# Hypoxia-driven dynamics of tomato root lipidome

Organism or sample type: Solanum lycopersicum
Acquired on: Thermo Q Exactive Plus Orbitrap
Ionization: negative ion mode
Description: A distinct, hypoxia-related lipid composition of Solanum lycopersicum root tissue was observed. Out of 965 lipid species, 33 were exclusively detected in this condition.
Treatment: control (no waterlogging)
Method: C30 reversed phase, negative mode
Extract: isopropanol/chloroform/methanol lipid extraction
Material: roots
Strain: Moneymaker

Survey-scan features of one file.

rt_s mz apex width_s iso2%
1408 145.9226 1.3e6 70 -
1408 133.9224 7.6e5 6 -
1419 857.6518 1.4e6 10 18
1425 826.6337 4.3e6 8 14
1429 100.9322 4.2e6 9 -
1433 158.9745 1.9e7 33 -
1434 159.9747 2.1e6 33 -
1436 116.9196 2.1e6 30 -
1437 113.9249 8.3e5 30 -
1439 115.9194 1.8e7 30 3
1439 144.9224 9.9e6 29 1
1439 132.9223 6.1e6 30 3
1439 117.9350 1.5e6 29 -
1439 145.9226 1.2e6 27 -
1439 133.9224 7.5e5 24 -
1439 134.8935 6.9e5 26 -
1441 116.9272 1.2e7 29 -
1441 212.9104 2.8e6 24 -
1442 226.9782 8.6e5 22 -
1444 117.9274 1.5e6 30 -
1444 258.9009 9.6e5 24 -
1444 118.9229 8.6e5 24 -
1447 156.9801 1.0e6 33 -
1453 871.6675 6.8e5 8 19
1457 857.6518 8.5e5 8 18
1466 212.9104 1.9e6 27 -
1468 113.9876 7.6e5 79 -
1472 134.8935 6.9e5 24 -
1474 597.4828 2.7e6 15 8
1474 840.6492 1.2e6 8 15
1487 859.6675 1.6e6 8 21
1495 112.9843 3.2e7 64 -
1495 149.9358 1.1e6 672 -
1500 212.9104 2.5e6 19 -
1500 226.9782 9.1e5 16 -
1503 100.9322 3.0e6 58 -
1514 854.6649 1.2e6 8 16
1524 694.6362 1.0e6 6 13
1530 113.9876 7.5e5 47 -
1532 212.9104 2.1e6 136 -
1532 116.9196 1.2e6 21 -
1534 248.9604 7.7e5 21 -
1542 134.8935 1.0e6 19 -
1545 116.9196 1.1e6 6 -
1550 112.9843 2.8e7 6 -
1550 116.9196 1.0e6 15 -
1553 248.9605 1.3e6 10 -
1559 887.6990 1.1e6 8 18
1563 112.9843 3.1e7 65 -
1564 248.9604 1.4e6 10 -
1569 116.9196 9.0e5 21 -
1569 222.8779 8.4e5 161 -
1600 116.9196 7.2e5 13 -
1608 116.9196 6.8e5 24 -
1629 941.7458 7.3e5 7 21
1645 112.9843 3.0e7 39 -
1663 132.9223 1.3e6 18 -
1665 116.9272 3.3e6 24 -
1668 969.7771 1.0e6 7 22
1674 100.9322 8.9e5 6 -
1679 100.9323 9.2e5 11 -
1681 112.9843 3.0e7 68 -
1683 116.9272 3.4e6 19 -
1683 132.9223 1.3e6 8 -
1692 132.9223 1.3e6 16 -
1696 100.9322 9.1e5 11 -
1705 100.9322 8.4e5 8 -
1707 132.9223 1.2e6 21 -
1709 116.9272 3.2e6 24 -
1725 132.9223 1.1e6 15 -
1725 100.9322 9.0e5 24 -
1731 112.9842 2.8e7 57 -
1733 248.9604 1.4e7 120 -
1733 100.9322 8.6e5 13 -
1733 271.0162 8.3e5 631 -
1735 132.9223 1.1e6 11 -
1746 116.9272 2.9e6 11 -
1746 132.9223 1.2e6 23 -
1749 197.9626 1.5e6 149 -
1759 116.9272 2.7e6 21 -
1759 132.9223 1.0e6 11 -
1759 100.9322 7.7e5 18 -
1777 116.9272 2.5e6 8 -
1777 210.8485 7.3e5 156 -
1777 209.8494 7.2e5 149 -
1778 132.9223 9.2e5 13 -
1791 212.8492 1.1e6 152 -
1821 415.2242 9.2e5 592 -
1837 197.8074 6.2e6 131 48
1838 195.8104 5.0e6 130 -
1838 179.8397 8.3e5 151 -
1840 181.8368 7.7e5 159 -
1842 132.9223 7.3e5 19 -
1848 112.9842 2.9e7 70 -
1848 369.2186 1.1e7 590 -
1848 116.9272 2.2e6 50 -
1869 116.9272 2.2e6 16 -
1869 132.9223 8.2e5 32 -
1889 339.2331 5.4e6 629 4
1893 116.9272 2.2e6 28 -
1895 383.2595 1.3e6 677 -
1897 132.9223 8.3e5 31 -
1908 116.9272 2.2e6 8 -
1918 132.9223 8.1e5 19 -
1934 132.9223 8.0e5 26 -
1935 116.9272 2.1e6 31 -
1960 116.9272 2.0e6 11 -
1965 132.9223 7.2e5 19 -
1974 226.9782 3.0e6 631 -
1979 116.9272 2.1e6 16 -
2049 112.9842 4.3e7 222 -
2060 116.9272 1.7e6 63 -
2086 113.9876 1.1e6 402 -
2119 116.9272 1.6e6 24 -
2146 112.9842 4.5e7 88 -
2153 116.9272 1.5e6 8 -
2164 112.9842 4.4e7 8 -
2185 116.9272 1.4e6 8 -
2208 112.9842 4.4e7 49 -
2223 115.9194 1.5e6 94 -
2262 116.9272 1.3e6 16 -
2276 113.9876 1.0e6 44 -
2289 116.9272 1.4e6 24 -
2291 113.9876 1.1e6 18 -
2291 437.2060 1.1e6 417 -
2299 551.1990 2.3e6 342 -
2301 112.9842 4.6e7 88 1
2301 231.9315 1.4e6 10 -
2302 236.9301 1.0e6 26 -
2302 235.9259 9.3e5 461 -
2304 180.9723 2.4e6 6 -
2304 316.9480 1.0e6 6 -
2304 233.9304 6.8e5 148 -
2306 128.9583 1.0e6 8 -
2307 125.9276 7.3e5 8 -
2309 114.9328 1.4e6 29 -
2309 118.9229 1.2e6 30 -
2309 160.9174 1.2e6 18 -
2309 133.9224 1.2e6 8 -
2309 274.8960 1.0e6 10 -
2309 228.9055 7.4e5 8 -
2309 312.8365 7.2e5 6 -
2310 100.9322 7.9e6 16 -
2310 200.8583 2.9e6 29 -
2310 113.9249 1.5e6 67 -
2310 199.8504 1.3e6 30 -
2310 101.9323 9.8e5 22 -
2310 417.8761 7.4e5 16 -
2312 144.9223 2.0e7 21 -
2312 258.9008 4.2e6 29 -
2312 222.8779 2.0e6 17 -
2312 220.8771 1.3e6 16 -
2312 219.8783 1.2e6 19 -
2312 216.8792 1.1e6 21 -
2312 259.9008 9.9e5 29 -
2312 336.8558 9.4e5 14 38
2312 117.9178 9.1e5 33 -
2312 221.8784 7.9e5 16 -
2312 224.8799 7.7e5 19 -
2312 190.8877 7.6e5 18 -
2312 218.8775 7.2e5 18 -
2314 201.8585 6.7e5 27 -
2315 146.9221 8.0e5 17 -
2326 144.9223 1.7e7 17 -
2326 101.9325 7.6e5 10 -
2336 133.9224 9.0e5 21 -
2337 101.9324 7.1e5 5 -
2361 133.9224 8.5e5 17 -
2361 146.9222 7.0e5 35 -
2372 118.9229 1.1e6 33 -
2375 118.9243 1.0e6 6 -
2379 146.9222 6.7e5 33 -
2383 144.9223 1.6e7 60 -
2383 100.9322 5.2e6 47 -
2383 117.9178 7.4e5 94 -
2384 133.9224 8.4e5 25 -
2394 118.9229 9.8e5 4 -
2394 133.9224 8.2e5 9 -
2407 133.9224 8.7e5 6 -
2408 144.9223 1.6e7 34 -
2408 113.9249 1.3e6 28 -
2408 101.9324 8.0e5 32 -
2408 146.9221 6.9e5 10 -
2414 133.9224 8.0e5 6 -
2421 113.9249 1.3e6 15 -
2423 133.9224 9.0e5 28 -
2424 100.9323 4.8e6 9 -
2431 100.9322 5.3e6 10 -
2436 100.9322 5.5e6 20 -
2437 101.9324 6.9e5 13 -
2447 133.9224 8.5e5 12 -
